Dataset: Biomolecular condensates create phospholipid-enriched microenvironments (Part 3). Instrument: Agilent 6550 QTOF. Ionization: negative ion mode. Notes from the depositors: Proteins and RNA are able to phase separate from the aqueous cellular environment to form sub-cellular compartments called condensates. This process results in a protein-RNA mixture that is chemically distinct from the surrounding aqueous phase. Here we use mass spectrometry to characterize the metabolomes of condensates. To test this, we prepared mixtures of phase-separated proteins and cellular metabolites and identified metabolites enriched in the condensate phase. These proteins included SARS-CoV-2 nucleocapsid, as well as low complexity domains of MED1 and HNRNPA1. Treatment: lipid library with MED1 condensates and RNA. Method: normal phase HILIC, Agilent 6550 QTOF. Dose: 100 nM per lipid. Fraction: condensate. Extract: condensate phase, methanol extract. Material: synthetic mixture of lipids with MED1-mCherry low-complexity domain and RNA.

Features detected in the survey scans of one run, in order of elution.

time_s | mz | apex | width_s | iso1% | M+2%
85 | 511.022 | 8.5e3 | 7 | - | -
85 | 443.019 | 7.4e3 | 7 | - | -
86 | 546.259 | 2.9e4 | 6 | - | -
86 | 431.070 | 2.8e4 | 18 | - | -
86 | 776.965 | 2.4e4 | 10 | - | -
86 | 626.503 | 2.2e4 | 6 | - | -
86 | 530.250 | 1.9e4 | 5 | - | -
86 | 671.267 | 1.8e4 | 10 | - | -
86 | 422.229 | 1.7e4 | 7 | - | -
86 | 337.142 | 1.6e4 | 5 | - | -
86 | 639.253 | 1.4e4 | 4 | - | -
87 | 341.993 | 3.4e4 | 6 | - | -
87 | 352.010 | 2.8e4 | 13 | - | -
87 | 519.251 | 2.1e4 | 6 | - | -
87 | 564.343 | 1.4e4 | 8 | - | -
87 | 63.992 | 1.2e4 | 13 | - | -
87 | 214.970 | 3.6e4 | 15 | - | -
87 | 604.261 | 3.5e4 | 14 | - | -
87 | 374.245 | 3.2e4 | 8 | - | -
87 | 686.420 | 3.0e4 | 6 | - | -
87 | 263.177 | 2.9e4 | 4 | - | -
87 | 700.435 | 2.7e4 | 6 | - | -
87 | 362.172 | 2.3e4 | 6 | - | -
87 | 588.257 | 1.7e4 | 4 | - | -
87 | 572.260 | 1.6e4 | 4 | - | -
87 | 672.404 | 1.3e4 | 4 | - | -
87 | 519.019 | 1.2e4 | 16 | - | -
87 | 193.088 | 1.2e4 | 9 | - | -
87 | 903.335 | 1.0e4 | 4 | - | -
87 | 557.239 | 9.8e3 | 10 | - | -
88 | 165.980 | 2.9e4 | 10 | - | -
88 | 305.189 | 2.9e4 | 5 | - | -
88 | 280.151 | 2.4e4 | 7 | - | -
88 | 365.246 | 2.4e4 | 8 | - | -
88 | 520.024 | 2.1e4 | 9 | - | -
88 | 551.242 | 2.1e4 | 6 | - | -
88 | 545.185 | 1.9e4 | 4 | - | -
88 | 535.247 | 1.8e4 | 5 | - | -
88 | 279.160 | 1.7e4 | 6 | - | -
88 | 505.011 | 1.5e4 | 10 | - | -
88 | 533.025 | 1.5e4 | 13 | - | -
88 | 632.294 | 1.4e4 | 12 | - | -
88 | 434.269 | 1.3e4 | 8 | - | -
88 | 239.059 | 1.1e4 | 16 | - | -
89 | 157.124 | 3.5e4 | 7 | - | -
89 | 386.284 | 1.7e4 | 5 | - | -
89 | 355.171 | 1.4e4 | 4 | - | -
89 | 341.270 | 1.4e4 | 10 | - | -
89 | 818.488 | 1.1e4 | 8 | - | -
90 | 331.150 | 2.8e4 | 4 | - | -
90 | 347.146 | 2.4e4 | 4 | - | -
90 | 351.042 | 2.1e4 | 10 | - | -
90 | 157.007 | 1.8e4 | 5 | - | -
90 | 354.009 | 1.8e4 | 10 | - | -
90 | 313.239 | 1.6e4 | 9 | - | -
90 | 340.005 | 1.6e4 | 13 | - | -
90 | 431.312 | 1.5e4 | 11 | - | -
90 | 327.177 | 1.5e4 | 11 | - | -
90 | 351.222 | 1.3e4 | 8 | - | -
90 | 325.004 | 1.0e4 | 13 | - | -
91 | 368.957 | 2.2e4 | 5 | - | -
91 | 434.880 | 2.1e4 | 6 | - | -
91 | 359.001 | 1.6e4 | 9 | - | -
92 | 239.129 | 3.8e4 | 13 | - | -
92 | 252.907 | 3.5e4 | 5 | - | -
92 | 289.123 | 3.4e4 | 7 | - | -
92 | 352.925 | 3.0e4 | 6 | - | -
92 | 209.155 | 2.5e4 | 5 | - | -
92 | 270.208 | 2.5e4 | 9 | - | -
92 | 402.277 | 2.3e4 | 7 | - | -
92 | 241.144 | 1.4e4 | 16 | - | -
92 | 349.208 | 1.4e4 | 8 | - | -
92 | 425.036 | 1.3e4 | 10 | - | -
92 | 343.005 | 1.3e4 | 22 | - | -
92 | 420.033 | 1.3e4 | 12 | - | -
92 | 180.991 | 1.3e4 | 6 | - | -
92 | 310.105 | 1.2e4 | 13 | - | -
93 | 406.304 | 3.7e4 | 5 | - | -
93 | 420.287 | 3.6e4 | 12 | - | -
93 | 416.922 | 3.2e4 | 7 | - | -
93 | 501.930 | 2.6e4 | 6 | - | -
93 | 207.139 | 2.4e4 | 11 | - | -
93 | 308.186 | 2.2e4 | 8 | - | -
93 | 621.129 | 2.0e4 | 13 | - | -
93 | 363.159 | 2.0e4 | 7 | - | -
93 | 223.134 | 1.8e4 | 11 | - | -
93 | 447.307 | 1.8e4 | 8 | - | -
93 | 276.998 | 1.6e4 | 6 | - | -
93 | 456.958 | 1.5e4 | 4 | - | -
93 | 192.992 | 1.4e4 | 6 | - | -
93 | 475.068 | 1.3e4 | 7 | - | -
93 | 346.008 | 1.1e4 | 7 | - | -
93 | 492.092 | 1.0e4 | 7 | - | -
93 | 355.014 | 9.6e3 | 8 | - | -
94 | 418.919 | 2.1e4 | 5 | - | -
94 | 347.007 | 1.8e4 | 17 | - | -
94 | 371.174 | 1.6e4 | 8 | - | -
94 | 155.071 | 1.6e4 | 6 | - | -
94 | 309.006 | 1.4e4 | 5 | - | -
94 | 146.986 | 1.1e4 | 8 | - | -
95 | 391.008 | 2.3e4 | 31 | - | -
95 | 658.064 | 2.1e4 | 13 | - | -
95 | 320.954 | 1.9e4 | 4 | - | -
95 | 289.167 | 1.4e4 | 5 | - | -
95 | 504.923 | 1.4e4 | 4 | - | -
95 | 225.008 | 1.3e4 | 11 | - | -
95 | 425.045 | 1.3e4 | 4 | - | -
95 | 132.954 | 1.3e4 | 10 | - | -
95 | 473.015 | 1.2e4 | 8 | - | -
95 | 393.011 | 1.1e4 | 4 | - | -
96 | 426.984 | 3.6e4 | 6 | - | -
96 | 386.947 | 3.6e4 | 6 | - | -
96 | 374.928 | 3.5e4 | 5 | - | -
96 | 376.059 | 3.4e4 | 16 | - | -
96 | 246.973 | 2.6e4 | 6 | - | -
96 | 554.903 | 2.6e4 | 5 | - | -
96 | 411.970 | 1.4e4 | 4 | - | -
97 | 941.210 | 2.7e4 | 7 | - | -
97 | 368.920 | 2.6e4 | 5 | - | -
97 | 398.038 | 1.7e4 | 4 | - | -
97 | 422.295 | 1.5e4 | 10 | - | -
97 | 200.955 | 1.4e4 | 8 | - | -
98 | 383.006 | 2.9e4 | 5 | - | -
98 | 328.168 | 2.8e4 | 8 | - | -
98 | 472.951 | 2.5e4 | 5 | - | -
98 | 422.004 | 2.4e4 | 4 | - | -
98 | 248.020 | 2.0e4 | 14 | - | -
98 | 119.947 | 1.9e4 | 15 | - | -
98 | 135.971 | 1.8e4 | 14 | - | -
98 | 132.900 | 1.6e4 | 18 | - | -
98 | 137.892 | 1.4e4 | 16 | - | -
98 | 201.077 | 1.3e4 | 4 | - | -
98 | 273.131 | 1.2e4 | 9 | - | -
99 | 288.014 | 2.8e4 | 6 | - | -
99 | 298.034 | 2.5e4 | 9 | - | -
99 | 243.087 | 1.9e4 | 9 | - | -
99 | 267.017 | 1.9e4 | 15 | - | -
99 | 316.040 | 1.9e4 | 16 | - | -
99 | 273.096 | 1.7e4 | 6 | - | -
100 | 198.992 | 3.1e4 | 7 | - | -
102 | 665.403 | 3.7e4 | 6 | - | -
102 | 663.388 | 3.1e4 | 6 | - | -
106 | 319.114 | 3.3e4 | 27 | - | -
109 | 342.004 | 3.1e4 | 13 | - | -
111 | 252.942 | 3.7e4 | 9 | - | -
111 | 239.055 | 3.6e4 | 8 | - | -
111 | 261.072 | 3.0e4 | 35 | - | -
112 | 198.992 | 2.7e4 | 6 | - | -
115 | 288.014 | 3.4e4 | 19 | - | -
116 | 167.003 | 3.2e4 | 32 | - | -
117 | 197.013 | 3.5e4 | 12 | - | -
117 | 132.954 | 3.5e4 | 12 | - | -
117 | 253.145 | 3.0e4 | 20 | - | -
117 | 231.016 | 2.9e4 | 16 | - | -
117 | 266.031 | 2.3e4 | 8 | - | -
117 | 248.022 | 2.1e4 | 25 | - | -
118 | 358.054 | 3.8e4 | 29 | - | -
118 | 96.960 | 3.6e4 | 17 | - | -
118 | 235.007 | 2.8e4 | 15 | - | -
118 | 391.010 | 2.3e4 | 4 | - | -
118 | 218.954 | 2.3e4 | 7 | - | -
118 | 162.984 | 2.2e4 | 19 | - | -
119 | 342.007 | 3.5e4 | 35 | - | -
119 | 328.168 | 3.3e4 | 52 | - | -
119 | 249.980 | 2.5e4 | 18 | - | -
120 | 245.103 | 3.5e4 | 28 | - | -
120 | 68.996 | 2.6e4 | 25 | - | -
120 | 346.159 | 2.6e4 | 47 | - | -
120 | 297.062 | 2.5e4 | 12 | - | -
121 | 316.042 | 2.7e4 | 85 | - | -
122 | 239.052 | 3.1e4 | 15 | - | -
122 | 255.022 | 2.5e4 | 16 | - | -
123 | 331.919 | 3.4e4 | 20 | - | -
123 | 311.912 | 3.3e4 | 19 | - | -
123 | 329.923 | 3.1e4 | 20 | - | -
124 | 325.044 | 3.1e4 | 37 | - | -
124 | 276.932 | 2.8e4 | 18 | - | -
125 | 198.955 | 3.8e4 | 21 | - | -
125 | 252.942 | 2.8e4 | 19 | - | -
125 | 314.063 | 2.1e4 | 29 | - | -
126 | 692.402 | 3.3e4 | 49 | - | -
126 | 280.151 | 2.5e4 | 18 | - | -
126 | 144.992 | 2.2e4 | 25 | - | -
127 | 228.160 | 1.8e4 | 21 | - | -
128 | 307.034 | 2.0e4 | 33 | - | -
129 | 693.397 | 3.0e4 | 46 | - | -
129 | 279.039 | 3.0e4 | 17 | - | -
129 | 742.538 | 2.4e4 | 43 | - | -
129 | 807.544 | 1.9e4 | 33 | - | -
130 | 137.997 | 3.6e4 | 10 | - | -
131 | 218.943 | 2.4e4 | 24 | - | -
131 | 241.074 | 2.1e4 | 7 | - | -
131 | 321.967 | 1.7e4 | 28 | - | -
131 | 319.114 | 1.6e4 | 7 | - | -
132 | 809.559 | 3.3e4 | 40 | - | -
133 | 89.970 | 2.0e4 | 29 | - | -
134 | 249.977 | 1.9e4 | 22 | - | -
135 | 226.048 | 3.1e4 | 19 | - | -
135 | 810.564 | 1.9e4 | 33 | - | -
135 | 346.004 | 1.4e4 | 8 | - | -
